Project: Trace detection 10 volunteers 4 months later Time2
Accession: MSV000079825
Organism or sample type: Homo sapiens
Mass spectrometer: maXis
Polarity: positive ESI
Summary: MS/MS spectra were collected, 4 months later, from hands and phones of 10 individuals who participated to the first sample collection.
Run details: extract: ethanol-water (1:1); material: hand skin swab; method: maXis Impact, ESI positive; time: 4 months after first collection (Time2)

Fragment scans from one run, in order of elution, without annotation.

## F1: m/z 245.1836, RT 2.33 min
(245.1848 100.0)
(198.1348 57.8)
(86.0964 42.2)
(175.1234 33.2)
(229.1124 31.8)
(86.1112 30.8)
(134.0329 30.8)
(167.1054 30.8)
(197.0560 30.8)
(150.0540 29.9)
(227.1704 29.9)
(123.0753 29.4)
(184.1331 28.9)
(242.0292 28.9)

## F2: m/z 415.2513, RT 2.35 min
(415.2527 100.0)
(133.0868 97.0)
(89.0581 84.6)
(177.1113 54.5)
(349.1891 50.6)
(184.0710 39.9)
(371.2403 31.3)
(300.1517 30.9)
(176.0859 30.5)
(401.2575 30.1)
(413.1693 29.6)
(107.0789 28.8)
(413.6728 28.8)
(87.0440 28.3)

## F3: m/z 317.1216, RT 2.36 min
(194.0568 100.0)
(281.1007 100.0)
(197.0795 74.4)
(251.0882 73.7)
(163.0386 63.9)
(209.0809 63.1)
(227.0900 60.9)
(235.0930 57.1)
(182.0540 44.4)
(167.0701 43.2)
(115.0403 39.8)
(263.0941 39.8)
(219.0979 32.3)
(264.0973 30.8)

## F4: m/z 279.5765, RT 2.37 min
(268.0698 100.0)
(259.0640 76.4)
(185.0869 55.7)
(170.0563 27.6)
(154.0541 26.5)
(159.0025 21.2)
(259.1496 21.0)
(269.0733 19.9)
(268.0383 19.4)
(277.0768 19.4)
(180.0429 17.8)
(275.0796 17.8)
(98.9743 17.5)
(268.1100 17.0)

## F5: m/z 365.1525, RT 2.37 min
(363.1591 100.0)
(365.1571 63.1)
(305.1503 38.3)
(168.0809 28.0)
(167.0661 23.1)
(287.1113 20.5)
(182.0716 20.2)
(191.0373 16.1)
(363.2486 16.1)
(157.1385 15.7)
(195.0940 15.4)
(224.9620 15.4)
(281.0800 15.4)
(313.1575 15.4)

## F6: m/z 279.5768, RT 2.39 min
(268.0675 100.0)
(249.0081 72.3)
(213.0698 68.9)
(169.1010 68.1)
(243.0085 67.2)
(257.0681 61.3)
(141.0885 60.5)
(222.0827 60.5)
(231.0716 58.8)
(159.0819 57.1)
(149.0391 55.5)
(171.0232 55.5)
(261.1270 53.8)
(263.0991 53.8)

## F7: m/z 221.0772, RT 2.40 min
(221.0787 100.0)
(151.0014 27.1)
(166.0727 25.0)
(176.0701 24.3)
(127.0346 24.0)
(89.0825 23.3)
(111.0423 21.9)
(161.0990 20.8)
(91.0545 20.1)
(184.0629 19.4)
(213.0731 19.4)
(108.0904 19.1)
(116.0662 18.4)
(81.0681 16.7)

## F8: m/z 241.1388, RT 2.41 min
(241.1404 100.0)
(132.1008 45.8)
(207.1382 44.9)
(225.1192 39.0)
(125.0961 36.5)
(162.0375 31.8)
(197.1281 31.3)
(216.0345 31.3)
(222.0521 31.3)
(123.0841 29.7)
(101.0596 28.8)
(159.8132 28.8)
(222.0788 27.5)
(91.0507 27.1)

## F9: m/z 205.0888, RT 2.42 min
(205.0905 100.0)
(185.0470 11.6)
(120.0777 10.7)
(122.0310 10.5)
(183.0723 10.0)
(194.0558 10.0)
(172.0476 9.8)
(161.0624 9.7)
(125.0994 9.5)
(193.0606 9.2)
(187.0999 9.1)
(186.9552 8.8)
(130.0557 8.6)
(135.0486 8.5)

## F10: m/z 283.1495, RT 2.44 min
(283.1511 100.0)
(265.1440 21.5)
(243.0209 14.0)
(259.0726 13.7)
(148.0373 12.7)
(263.1407 12.4)
(227.1433 12.0)
(86.0912 11.8)
(243.0643 11.8)
(247.1326 11.8)
(164.0476 11.3)
(194.1943 11.0)
(197.1257 11.0)
(173.1614 10.8)

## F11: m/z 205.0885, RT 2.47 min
(205.0900 100.0)
(161.0615 19.3)
(183.0766 17.0)
(139.0499 8.8)
(187.0944 8.4)
(189.0417 6.8)
(174.0740 5.5)
(185.0632 5.3)
(160.0573 5.1)
(145.1026 4.9)
(183.0328 4.9)
(110.0943 4.6)
(145.0060 4.5)
(91.0535 4.4)

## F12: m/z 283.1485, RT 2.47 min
(283.1513 100.0)
(265.1073 25.9)
(197.1258 17.1)
(265.1389 14.3)
(243.1279 13.8)
(134.0651 12.5)
(175.7929 11.7)
(121.0677 11.2)
(115.0777 10.4)
(123.0435 10.4)
(267.1593 10.4)
(99.0430 10.3)
(97.0722 10.1)
(132.1079 9.9)

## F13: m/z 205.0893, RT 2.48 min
(205.0907 100.0)
(183.0767 23.0)
(161.0657 9.8)
(189.0418 6.9)
(187.1007 6.8)
(192.8241 6.5)
(185.0471 6.3)
(137.0427 5.7)
(169.0535 5.4)
(152.0544 5.2)
(181.0298 4.8)
(173.1066 4.7)
(201.0178 4.6)
(139.0490 4.6)

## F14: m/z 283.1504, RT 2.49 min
(283.1514 100.0)
(265.1388 27.0)
(227.0686 19.6)
(260.1086 16.9)
(281.1447 16.4)
(240.0733 13.4)
(149.1315 13.1)
(205.0618 12.4)
(212.0660 11.9)
(119.0789 10.7)
(135.0903 10.7)
(197.0645 10.7)
(281.1332 10.7)
(168.0794 10.6)

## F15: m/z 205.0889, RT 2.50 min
(205.0927 100.0)
(187.0948 39.3)
(183.0728 22.6)
(161.0562 21.3)
(159.0990 18.2)
(172.0563 16.9)
(201.1308 13.6)
(123.0909 13.4)
(182.1188 13.4)
(187.0615 13.0)
(202.0351 12.8)
(169.1183 12.6)
(165.0486 12.5)
(151.0638 12.3)

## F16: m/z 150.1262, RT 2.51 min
(150.1277 100.0)
(132.0009 7.2)
(135.0998 5.5)
(139.0491 5.0)
(110.0074 4.6)
(110.1237 4.1)
(118.0020 4.1)
(140.0409 3.6)
(107.0502 3.6)
(88.0152 3.4)
(141.9531 3.3)
(106.1256 3.0)
(106.0333 2.7)
(124.9972 2.6)

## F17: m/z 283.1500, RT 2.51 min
(283.1516 100.0)
(227.0733 17.1)
(247.1410 16.7)
(251.0851 16.3)
(242.0807 11.7)
(265.1411 8.5)
(266.1377 8.4)
(261.1080 8.1)
(281.1471 8.1)
(222.0791 7.9)
(270.0562 7.9)
(266.0808 7.7)
(153.0161 7.6)
(168.1104 7.5)

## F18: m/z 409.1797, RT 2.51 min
(407.1901 100.0)
(409.1843 17.7)
(250.0730 10.9)
(349.1824 9.6)
(197.0813 8.3)
(315.1369 7.9)
(394.2109 7.5)
(402.7005 7.5)
(271.1136 7.4)
(350.1714 7.4)
(179.0751 7.0)
(262.2155 7.0)
(112.0388 6.9)
(175.1264 6.9)

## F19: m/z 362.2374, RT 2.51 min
(362.2409 100.0)
(191.0376 6.0)
(233.0745 5.6)
(110.0736 5.2)
(278.0754 5.2)
(209.1490 5.2)
(295.0844 5.0)
(247.0870 4.9)
(198.9858 4.8)
(285.0785 4.8)
(317.1020 4.8)
(330.6676 4.8)
(347.1724 4.8)
(162.0681 4.7)

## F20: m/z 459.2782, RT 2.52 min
(459.2778 100.0)
(133.0858 73.2)
(89.0581 53.4)
(177.1129 27.3)
(415.2538 25.6)
(221.1447 17.0)
(371.2236 16.0)
(178.1158 15.8)
(416.2413 14.6)
(350.0670 14.1)
(229.1005 13.9)
(338.1099 12.7)
(120.0800 11.8)
(340.0266 11.7)

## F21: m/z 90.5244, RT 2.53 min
(88.0220 100.0)
(79.0164 95.2)
(89.0244 54.0)

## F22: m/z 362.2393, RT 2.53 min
(362.2413 100.0)
(301.8405 13.2)
(167.0740 12.6)
(272.0811 12.6)
(350.1788 12.6)
(269.1052 12.1)
(344.6516 12.1)
(185.1664 11.7)
(283.1461 11.6)
(297.0775 11.6)
(310.1189 11.6)
(125.9670 11.4)
(279.0652 10.9)
(201.1235 10.7)

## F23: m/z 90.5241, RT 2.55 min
(88.0221 100.0)
(87.9983 63.1)
(87.0042 55.8)
(79.0164 50.5)

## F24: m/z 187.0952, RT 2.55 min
(169.0867 100.0)
(123.0789 88.9)
(141.0934 61.4)
(105.0702 57.1)
(124.0821 56.6)
(163.9672 54.5)
(151.0768 46.6)
(95.0858 46.0)
(170.1157 36.0)
(145.0188 34.9)
(171.1040 34.9)
(146.0176 32.3)
(162.9077 32.3)
(153.0911 31.7)

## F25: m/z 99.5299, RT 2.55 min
(97.0311 100.0)
(97.0037 83.0)
(88.0020 77.9)
(79.0170 40.7)

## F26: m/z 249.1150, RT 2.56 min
(249.1158 100.0)
(227.1069 29.8)
(157.0815 19.0)
(232.1349 17.5)
(159.0544 16.5)
(195.0525 16.5)
(113.0628 15.4)
(187.0723 15.4)
(170.8672 14.9)
(213.1121 14.9)
(163.0602 14.6)
(145.0979 14.1)
(215.1259 14.1)
(149.1000 13.6)

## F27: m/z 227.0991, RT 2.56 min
(205.0865 100.0)
(183.0798 73.2)
(209.0843 56.5)
(204.9681 48.9)
(186.9635 47.3)
(167.0715 34.7)
(128.9633 32.2)
(173.1328 31.4)
(208.1386 31.0)
(183.1036 29.3)
(194.0919 29.3)
(167.0901 28.0)
(161.0612 27.6)
(220.1081 27.2)

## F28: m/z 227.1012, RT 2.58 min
(227.1038 100.0)
(205.0892 15.8)
(209.1561 7.3)
(207.0498 6.8)
(189.0426 5.9)
(161.0615 5.1)
(167.0708 4.9)
(206.0926 4.7)
(183.0722 4.3)
(190.0483 4.0)
(196.0806 3.0)
(162.0603 3.0)
(178.0590 3.0)
(139.0488 2.8)

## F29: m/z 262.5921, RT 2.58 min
(251.0830 100.0)
(260.0988 42.8)
(252.0827 37.4)
(227.0775 30.9)
(98.9748 28.8)
(146.0463 28.8)
(206.0632 27.3)
(183.1621 26.6)
(126.0495 26.3)
(221.0823 24.8)
(244.1802 24.8)
(253.0727 24.8)
(231.1502 24.1)
(242.1097 24.1)

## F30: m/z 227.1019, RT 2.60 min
(227.1039 100.0)
(205.0924 16.5)
(161.0635 14.3)
(209.1518 13.0)
(167.0703 8.6)
(207.0520 7.7)
(116.9685 7.3)
(183.0868 6.8)
(211.1307 6.2)
(215.0760 6.2)
(153.0905 6.1)
(98.9558 5.8)
(182.0379 5.8)
(185.9903 5.6)

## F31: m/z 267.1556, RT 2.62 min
(267.1578 100.0)
(207.0986 21.3)
(249.1301 21.0)
(110.0713 18.0)
(95.0863 17.3)
(215.1023 16.9)
(182.0755 16.6)
(149.0901 16.2)
(223.0110 16.2)
(209.1170 15.9)
(227.9539 15.7)
(127.9311 15.0)
(190.0620 15.0)
(149.0585 14.3)

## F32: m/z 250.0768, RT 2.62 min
(250.0787 100.0)
(227.1044 31.4)
(193.0664 30.8)
(233.1129 16.9)
(176.0357 15.5)
(155.0983 14.9)
(128.0280 14.5)
(213.1089 14.5)
(246.0584 13.9)
(208.0736 13.7)
(185.0400 13.5)
(205.0951 13.3)
(206.0843 13.3)
(98.9776 13.1)

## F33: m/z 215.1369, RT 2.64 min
(172.1327 100.0)
(154.1210 66.1)
(215.1358 52.1)
(137.0933 45.4)
(197.1279 39.1)
(173.1350 24.4)
(109.0987 13.4)
(197.0865 11.0)
(185.0983 10.9)
(95.0874 10.4)
(98.0984 10.3)
(108.0903 9.2)
(114.0918 9.2)
(175.0626 9.2)

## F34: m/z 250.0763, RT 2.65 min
(250.0800 100.0)
(193.0622 33.7)
(227.1004 33.1)
(231.1211 30.3)
(189.0439 30.0)
(213.1108 25.9)
(185.0360 25.6)
(159.0793 25.3)
(201.0102 24.7)
(233.0822 24.7)
(189.0699 23.4)
(194.0662 23.4)
(204.0779 22.8)
(175.0978 21.6)

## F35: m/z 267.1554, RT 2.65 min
(267.1559 100.0)
(249.1112 51.2)
(110.0687 18.2)
(244.0954 11.3)
(170.0925 10.8)
(151.0404 10.5)
(159.0763 10.5)
(233.0572 10.4)
(219.1092 10.3)
(248.1387 8.7)
(88.0448 8.5)
(191.1087 8.4)
(216.0695 8.4)
(167.0692 8.2)

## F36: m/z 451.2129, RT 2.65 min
(451.2124 100.0)
(393.2149 53.0)
(208.0706 46.5)
(449.2147 42.3)
(186.1196 37.1)
(370.0417 34.3)
(329.1812 33.3)
(334.1321 32.4)
(269.1112 31.4)
(449.2032 30.5)
(281.1398 30.1)
(263.1019 29.1)
(201.0937 28.2)
(283.1523 28.2)

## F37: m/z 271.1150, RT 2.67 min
(250.0747 100.0)
(130.0604 58.4)
(151.1124 56.8)
(240.1071 52.0)
(115.0841 49.6)
(156.0777 49.6)
(133.0508 48.8)
(233.0744 48.8)
(269.2028 48.8)
(135.1180 47.2)
(101.0616 46.4)
(139.0536 46.4)
(253.1638 46.4)
(143.0815 45.6)

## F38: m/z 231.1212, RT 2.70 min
(231.1218 100.0)
(157.0867 34.4)
(213.1125 21.1)
(175.0940 16.6)
(93.0691 13.7)
(139.1076 12.7)
(162.0501 12.0)
(189.0947 11.8)
(129.1044 11.3)
(134.0098 11.1)
(130.0446 11.0)
(136.1146 11.0)
(215.1257 11.0)
(134.0490 10.8)

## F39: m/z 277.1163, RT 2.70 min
(120.0810 100.0)
(166.0850 80.5)
(237.1158 46.7)
(277.1146 40.8)
(235.0426 39.1)
(151.0381 38.4)
(216.1369 36.7)
(254.0488 36.7)
(225.0874 36.1)
(268.9972 36.1)
(86.0966 35.5)
(213.0930 35.5)
(84.0449 34.9)
(148.0833 34.9)

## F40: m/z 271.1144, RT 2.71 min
(271.1184 100.0)
(249.1127 10.9)
(247.0284 9.6)
(156.0742 8.6)
(149.1338 8.1)
(161.0636 7.8)
(175.1056 6.8)
(211.0902 6.5)
(85.0988 6.3)
(167.0127 6.3)
(264.1132 6.3)
(236.0872 6.2)
(157.0850 6.1)
(184.0709 6.1)

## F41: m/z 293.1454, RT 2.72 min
(293.1486 100.0)
(219.0807 24.7)
(277.1129 24.5)
(121.0392 23.2)
(233.0665 21.7)
(161.0610 17.4)
(218.0635 14.9)
(273.0895 14.7)
(139.0489 14.5)
(177.0115 14.5)
(262.0636 14.3)
(176.0384 14.0)
(178.0536 13.8)
(201.0600 13.2)

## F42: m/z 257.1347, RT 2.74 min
(257.1354 100.0)
(197.0831 18.0)
(183.0705 6.6)
(159.0116 6.3)
(199.0473 6.3)
(205.0952 6.1)
(224.0405 6.1)
(97.0604 6.0)
(231.0486 5.8)
(142.0454 5.7)
(169.0792 5.5)
(215.0673 5.3)
(253.1676 5.3)
(151.0723 5.2)

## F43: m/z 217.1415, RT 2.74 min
(217.1407 100.0)
(204.0830 54.2)
(189.0881 27.4)
(196.0932 26.5)
(173.0791 25.7)
(145.0306 21.3)
(154.0615 20.4)
(155.0264 20.4)
(195.0704 19.5)
(95.0843 19.2)
(97.1050 19.2)
(149.0633 19.2)
(155.0676 19.2)
(181.0832 19.2)

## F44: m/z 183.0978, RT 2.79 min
(183.0982 100.0)
(149.0635 33.7)
(95.0523 33.4)
(155.0750 31.3)
(165.0475 19.7)
(181.0646 19.2)
(121.0612 18.7)
(162.0477 18.7)
(84.9429 17.4)
(171.0701 17.4)
(102.0223 17.1)
(180.1873 16.6)
(172.0346 16.3)
(99.0411 15.5)

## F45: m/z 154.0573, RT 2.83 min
(154.0597 100.0)
(127.0314 28.1)
(143.0648 18.6)
(147.0437 17.4)
(93.0325 14.9)
(123.1150 14.9)
(129.0433 14.4)
(111.0800 13.9)
(132.0357 13.7)
(149.0366 13.7)
(121.0412 13.2)
(95.0494 12.2)
(107.0480 12.2)
(111.0444 12.2)

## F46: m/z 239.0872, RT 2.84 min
(239.0880 100.0)
(120.0799 65.9)
(192.0983 44.2)
(216.1105 21.7)
(123.0863 20.8)
(171.0621 20.8)
(215.1357 20.2)
(91.0506 19.3)
(229.0731 19.3)
(188.0643 18.7)
(209.1457 18.7)
(235.0528 18.1)
(165.0867 17.8)
(150.0710 17.2)

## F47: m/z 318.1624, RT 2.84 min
(318.1656 100.0)
(290.1441 10.9)
(217.0712 9.2)
(215.0673 8.6)
(110.0400 7.5)
(298.0657 7.4)
(150.9475 6.8)
(276.0364 6.7)
(175.0732 6.3)
(277.1201 6.3)
(301.1247 6.3)
(157.1025 6.2)
(241.1320 6.2)
(285.1015 6.2)

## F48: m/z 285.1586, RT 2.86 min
(144.0754 100.0)
(266.0777 66.3)
(267.1717 60.5)
(102.0644 56.1)
(115.0756 46.5)
(89.0560 45.2)
(257.0648 45.2)
(191.0703 43.9)
(264.0779 43.9)
(144.0090 43.3)
(280.9465 43.3)
(139.0747 41.4)
(154.0813 41.4)
(215.1315 41.4)

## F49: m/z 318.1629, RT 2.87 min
(318.1630 100.0)
(153.0506 7.3)
(187.0479 6.7)
(220.0963 6.3)
(136.0787 5.6)
(137.0987 5.6)
(276.0677 5.6)
(222.1532 5.4)
(309.1277 5.3)
(271.1219 5.1)
(120.0495 5.1)
(178.0804 5.1)
(239.1125 4.9)
(275.1459 4.8)

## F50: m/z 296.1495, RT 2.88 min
(296.1533 100.0)
(257.2468 18.3)
(277.1203 17.5)
(235.0703 15.9)
(279.1369 15.4)
(102.0664 14.1)
(177.1105 14.1)
(259.1338 14.1)
(277.1435 13.7)
(237.1038 12.9)
(176.0940 12.4)
(107.0852 12.2)
(150.1053 12.2)
(193.0895 12.2)

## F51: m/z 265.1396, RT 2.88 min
(265.1409 100.0)
(249.1133 54.2)
(249.1484 27.3)
(237.1437 15.8)
(221.1102 15.6)
(212.0718 15.4)
(243.1111 14.2)
(129.0028 14.0)
(213.0932 14.0)
(243.0894 13.7)
(117.0698 13.3)
(129.0706 13.3)
(224.0616 13.1)
(239.1431 13.1)

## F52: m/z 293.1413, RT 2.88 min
(293.1449 100.0)
(155.1021 29.6)
(271.1266 28.8)
(240.8048 20.9)
(204.0911 20.1)
(230.0896 19.8)
(114.0928 19.3)
(273.1523 19.0)
(270.1738 18.8)
(161.0612 18.2)
(235.1099 18.2)
(144.0474 17.9)
(156.9580 17.9)
(108.0843 17.4)

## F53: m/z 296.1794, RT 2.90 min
(133.0850 100.0)
(89.0592 51.1)
(221.1364 36.6)
(279.1356 36.4)
(155.0997 34.1)
(199.1232 33.1)
(261.1291 32.3)
(280.1344 26.0)
(139.0543 21.6)
(198.0994 21.4)
(200.0735 19.6)
(196.0152 19.3)
(156.0874 19.1)
(207.1388 18.8)

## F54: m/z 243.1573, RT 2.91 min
(207.1367 100.0)
(169.0793 69.7)
(102.0906 53.3)
(225.1518 51.1)
(203.0942 50.4)
(149.0925 49.6)
(213.0581 46.7)
(110.0755 45.2)
(159.0593 45.2)
(182.1212 45.2)
(125.0950 44.5)
(181.0511 43.7)
(86.0987 43.0)
(139.1076 41.5)

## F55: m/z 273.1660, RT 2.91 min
(273.1660 100.0)
(263.0763 24.2)
(246.1896 18.5)
(155.0959 15.8)
(252.1111 15.3)
(211.1076 14.9)
(208.0621 14.3)
(163.0550 13.9)
(181.0511 13.9)
(251.0000 13.9)
(191.0589 13.2)
(118.0883 13.0)
(157.1175 13.0)
(129.0841 12.8)

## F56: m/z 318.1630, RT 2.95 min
(318.1638 100.0)
(89.0580 23.2)
(133.0850 17.0)
(177.1074 9.8)
(177.0564 8.6)
(296.0853 8.2)
(102.0644 7.5)
(292.1646 6.8)
(167.0101 6.7)
(155.0922 6.6)
(238.0421 6.5)
(299.1263 6.5)
(271.0901 6.3)
(283.1289 6.3)

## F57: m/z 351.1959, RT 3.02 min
(133.0852 100.0)
(188.1005 90.4)
(166.0902 79.4)
(144.0758 68.5)
(177.1131 63.4)
(89.0605 41.1)
(90.0620 32.5)
(232.1299 29.4)
(129.1021 28.8)
(340.7715 27.7)
(269.1081 25.3)
(349.1922 25.3)
(349.1496 25.0)
(240.1009 24.7)

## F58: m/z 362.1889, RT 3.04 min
(362.1907 100.0)
(295.1308 7.8)
(327.1585 5.6)
(137.0591 4.9)
(89.0605 4.3)
(291.0926 3.1)
(177.1060 3.0)
(155.1018 2.8)
(163.0738 2.8)
(360.1740 2.7)
(319.1058 2.5)
(133.0812 2.4)
(167.0867 2.0)
(166.0983 2.0)

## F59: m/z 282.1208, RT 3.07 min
(245.0679 100.0)
(245.1366 96.4)
(282.1208 95.3)
(209.0520 77.5)
(227.0575 61.5)
(227.1269 60.4)
(265.1397 49.1)
(130.0627 42.0)
(125.0920 40.2)
(177.1147 40.2)
(145.0162 39.1)
(239.1335 39.1)
(91.0506 38.5)
(115.0329 37.9)

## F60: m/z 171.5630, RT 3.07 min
(169.0607 100.0)
(160.0544 64.7)
(151.0551 28.9)
(132.0015 28.1)
(107.0809 27.6)
(93.0671 27.4)
(130.0067 26.4)
(155.0653 25.9)
(131.0041 25.4)
(153.0870 25.1)
(125.0942 23.1)
(150.0176 19.2)
(168.0818 18.7)
(159.9767 18.2)

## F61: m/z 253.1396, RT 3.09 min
(253.1407 100.0)
(235.1352 5.8)
(231.0890 4.5)
(221.0775 4.4)
(204.0825 4.2)
(217.1241 4.2)
(121.0655 4.2)
(181.2146 4.1)
(225.0994 4.0)
(224.0704 3.9)
(142.0573 3.8)
(153.0209 3.8)
(232.1014 3.7)
(237.1280 3.6)

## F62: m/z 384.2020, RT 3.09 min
(384.2052 100.0)
(381.6941 5.9)
(310.0932 4.6)
(193.0329 4.1)
(133.0848 3.7)
(364.1584 3.7)
(177.1170 3.5)
(225.1084 2.9)
(373.2190 2.9)
(124.0798 2.6)
(361.8302 2.5)
(196.0097 2.5)
(242.0695 2.4)
(330.2549 2.4)

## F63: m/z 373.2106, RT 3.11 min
(211.1702 100.0)
(89.0576 79.0)
(133.0852 74.3)
(210.1156 69.2)
(144.0759 63.6)
(177.0905 58.3)
(193.0848 57.1)
(166.0897 55.0)
(188.1023 47.9)
(373.2104 43.5)
(175.1488 38.5)
(232.1266 37.9)
(123.1197 36.1)
(254.1432 34.0)

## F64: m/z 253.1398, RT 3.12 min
(253.1416 100.0)
(235.1407 11.1)
(170.0540 8.2)
(213.8000 7.5)
(230.0717 7.2)
(136.0800 7.0)
(219.0967 6.9)
(137.0243 6.8)
(173.1277 6.3)
(127.0819 6.2)
(169.0641 6.2)
(190.1749 6.2)
(195.0989 6.0)
(136.0243 5.8)

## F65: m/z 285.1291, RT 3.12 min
(285.1290 100.0)
(241.0738 17.7)
(168.0744 15.1)
(106.0723 14.5)
(191.0652 13.6)
(112.0367 13.2)
(273.8009 13.2)
(102.0727 12.8)
(181.1184 12.8)
(181.1586 12.8)
(222.0822 12.8)
(98.9818 12.5)
(281.9053 12.5)
(255.0876 12.1)

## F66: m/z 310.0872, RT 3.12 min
(219.0614 100.0)
(127.1268 85.0)
(241.0328 81.7)
(222.1178 79.6)
(248.0673 78.5)
(181.0783 77.4)
(137.0615 76.3)
(208.9678 76.3)
(232.0593 75.3)
(169.0278 74.2)
(293.1532 74.2)
(292.1313 73.1)
(239.0940 72.1)
(161.0942 71.0)

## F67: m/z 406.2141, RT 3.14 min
(406.2187 100.0)
(310.0831 4.7)
(404.1933 4.5)
(133.0890 4.3)
(403.7036 4.0)
(389.1900 3.8)
(254.1472 3.7)
(387.0595 3.5)
(183.0690 3.4)
(122.0662 3.3)
(264.0780 3.0)
(296.1346 3.0)
(259.0921 2.9)
(319.0811 2.9)

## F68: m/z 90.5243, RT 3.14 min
(79.0149 100.0)
(88.0224 85.3)
(88.0039 31.5)
(78.8879 30.5)
(89.0225 27.9)

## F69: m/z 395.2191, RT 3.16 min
(89.0584 100.0)
(133.0851 96.8)
(166.0871 92.5)
(188.1018 85.2)
(210.1135 69.9)
(177.1111 65.6)
(393.1873 47.3)
(221.1356 41.1)
(232.1268 38.2)
(144.0773 37.6)
(90.0611 32.5)
(254.1339 30.6)
(384.2332 28.5)
(373.2107 27.4)

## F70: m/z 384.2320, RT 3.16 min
(133.0849 100.0)
(177.1106 98.8)
(221.1385 97.8)
(89.0590 79.4)
(155.0965 60.3)
(199.1225 53.4)
(131.0679 38.1)
(382.2149 34.6)
(80.0538 32.8)
(168.1075 28.1)
(124.0803 26.1)
(163.1107 23.6)
(167.1104 21.8)
(225.1051 19.6)

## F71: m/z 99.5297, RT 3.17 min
(88.0197 100.0)
(97.0094 83.7)
(94.0257 12.2)

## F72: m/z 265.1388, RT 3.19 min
(265.1384 100.0)
(173.0598 18.4)
(209.1159 18.0)
(249.1441 15.7)
(245.0726 15.6)
(167.1154 11.4)
(189.0932 10.3)
(216.0751 10.3)
(205.0300 10.1)
(155.1054 9.8)
(85.0381 9.6)
(223.0865 9.6)
(247.1238 9.6)
(189.1222 9.3)

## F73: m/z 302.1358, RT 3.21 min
(208.0845 100.0)
(217.0869 49.9)
(245.0740 40.0)
(227.0593 35.6)
(263.0810 32.8)
(267.1552 28.7)
(189.1128 26.1)
(215.0787 24.1)
(125.0963 23.2)
(85.0252 22.3)
(247.1582 21.4)
(268.1096 21.2)
(270.0979 21.2)
(208.1193 20.3)

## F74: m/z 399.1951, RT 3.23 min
(211.0923 100.0)
(399.1897 51.4)
(397.2198 45.0)
(337.1708 22.4)
(221.1128 21.3)
(259.0639 20.8)
(160.9877 18.5)
(342.0842 18.5)
(251.1481 17.5)
(379.1088 17.5)
(169.0792 16.7)
(172.0527 16.5)
(347.0271 16.5)
(396.9374 16.5)

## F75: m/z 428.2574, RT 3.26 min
(199.1218 100.0)
(221.1388 100.0)
(89.0602 90.8)
(133.0849 73.2)
(155.0982 67.6)
(177.1139 52.2)
(168.1051 45.2)
(309.1913 32.0)
(175.0990 31.2)
(102.0687 27.6)
(425.2662 27.6)
(426.2566 26.8)
(174.0845 26.1)
(297.8597 25.7)

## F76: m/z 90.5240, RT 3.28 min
(90.5248 100.0)
(88.0227 75.7)
(79.0151 41.8)

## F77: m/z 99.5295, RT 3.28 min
(97.0114 100.0)
(88.0038 46.7)
(88.0225 21.7)

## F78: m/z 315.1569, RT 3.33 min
(133.0666 100.0)
(107.0489 91.7)
(181.0495 66.8)
(282.2057 59.4)
(149.0556 52.5)
(261.1885 47.0)
(105.0346 44.2)
(132.0223 42.4)
(299.1377 42.4)
(296.1339 41.0)
(186.1319 38.7)
(200.0936 38.7)
(309.8073 38.3)
(165.0859 35.5)

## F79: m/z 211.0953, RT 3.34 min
(149.0602 100.0)
(105.0328 33.7)
(150.0633 10.6)
(211.0957 5.0)
(106.0378 3.6)
(195.1027 2.1)

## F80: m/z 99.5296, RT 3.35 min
(97.0124 100.0)
(80.9948 85.0)
(88.0021 75.0)
(88.0301 72.5)
(78.9976 61.2)
(97.0273 27.5)
(79.0100 25.0)

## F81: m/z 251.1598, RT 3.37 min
(251.1611 100.0)
(161.0739 13.5)
(224.1183 13.5)
(232.0986 12.6)
(249.1121 12.1)
(195.0721 11.6)
(230.0812 10.9)
(117.0720 10.7)
(125.0528 10.5)
(161.0082 10.3)
(198.0549 10.1)
(147.1308 10.0)
(191.0706 9.8)
(229.9690 9.8)

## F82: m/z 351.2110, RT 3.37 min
(351.2126 100.0)
(285.1726 11.4)
(143.0984 10.7)
(333.1990 10.2)
(237.0733 10.0)
(281.1071 9.7)
(102.0526 9.3)
(281.9853 9.1)
(330.1286 9.1)
(345.2283 9.1)
(155.0663 8.9)
(105.0682 8.5)
(195.0665 8.5)
(195.1388 8.5)

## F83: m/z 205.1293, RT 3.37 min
(205.1314 100.0)
(193.0802 26.1)
(184.0758 22.4)
(165.0461 21.7)
(152.0698 20.4)
(196.0712 19.1)
(158.1322 18.4)
(178.7796 18.1)
(97.9883 17.4)
(198.0689 17.4)
(154.1235 15.1)
(162.9790 15.1)
(181.0755 14.7)
(188.1055 14.7)

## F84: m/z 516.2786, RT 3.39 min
(516.2823 100.0)
(133.0876 8.0)
(166.0902 7.5)
(505.7895 7.3)
(513.7753 7.2)
(177.1131 6.9)
(221.1408 6.2)
(320.1916 5.8)
(233.0777 5.6)
(505.2908 5.6)
(424.2156 5.0)
(232.1309 4.8)
(177.0647 4.7)
(89.0555 4.6)

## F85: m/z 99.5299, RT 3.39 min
(88.0226 100.0)
(84.9888 66.7)
(97.0273 65.7)
(89.0019 58.3)
(97.0096 57.4)
(88.0040 44.4)

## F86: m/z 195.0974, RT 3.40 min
(195.1008 100.0)
(151.1239 16.6)
(133.0579 15.2)
(158.0696 14.7)
(126.0474 14.3)
(101.1238 13.4)
(182.0731 12.5)
(178.1336 12.2)
(105.0335 12.0)
(184.0766 12.0)
(149.0903 11.8)
(153.0432 11.8)
(149.0223 11.1)
(154.9698 11.1)

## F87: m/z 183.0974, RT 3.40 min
(183.0992 100.0)
(141.9566 21.9)
(156.1372 21.0)
(163.0679 18.2)
(95.0864 17.7)
(161.9617 16.8)
(165.1202 16.6)
(173.0857 16.4)
(121.1051 15.9)
(95.0457 14.5)
(109.1110 14.5)
(160.0551 14.5)
(151.0607 14.3)
(84.9594 13.8)

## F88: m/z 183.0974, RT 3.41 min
(183.0968 100.0)
(156.1377 25.8)
(150.0625 12.0)
(159.9682 10.8)
(147.0487 10.2)
(160.0751 9.8)
(101.9480 9.6)
(97.0664 9.5)
(117.9998 9.3)
(165.0887 9.3)
(137.0486 9.2)
(170.0902 9.2)
(82.0261 9.0)
(139.0559 8.9)

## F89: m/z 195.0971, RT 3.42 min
(195.0973 100.0)
(185.0796 22.8)
(188.9662 20.4)
(166.0780 19.5)
(172.0738 19.5)
(101.0597 18.9)
(124.0599 17.2)
(177.0884 16.9)
(153.1318 16.6)
(149.1267 16.3)
(159.1147 15.7)
(167.0926 15.4)
(171.9485 15.1)
(163.0526 14.8)

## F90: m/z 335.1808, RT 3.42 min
(335.1851 100.0)
(333.1716 15.4)
(231.0990 14.5)
(283.2164 12.3)
(145.0188 12.1)
(207.0845 12.1)
(229.0884 12.1)
(321.1628 12.1)
(317.1750 11.9)
(133.1106 11.6)
(252.1556 11.6)
(320.1863 11.4)
(263.1018 11.1)
(257.1098 10.9)

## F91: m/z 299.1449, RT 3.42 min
(299.1478 100.0)
(257.2462 27.0)
(187.1377 24.2)
(211.0661 20.6)
(238.1198 16.9)
(166.0369 14.9)
(267.0847 14.9)
(164.0630 14.5)
(228.1375 13.7)
(247.1306 13.3)
(297.2523 13.3)
(263.1623 12.9)
(172.0999 12.7)
(215.0967 12.7)
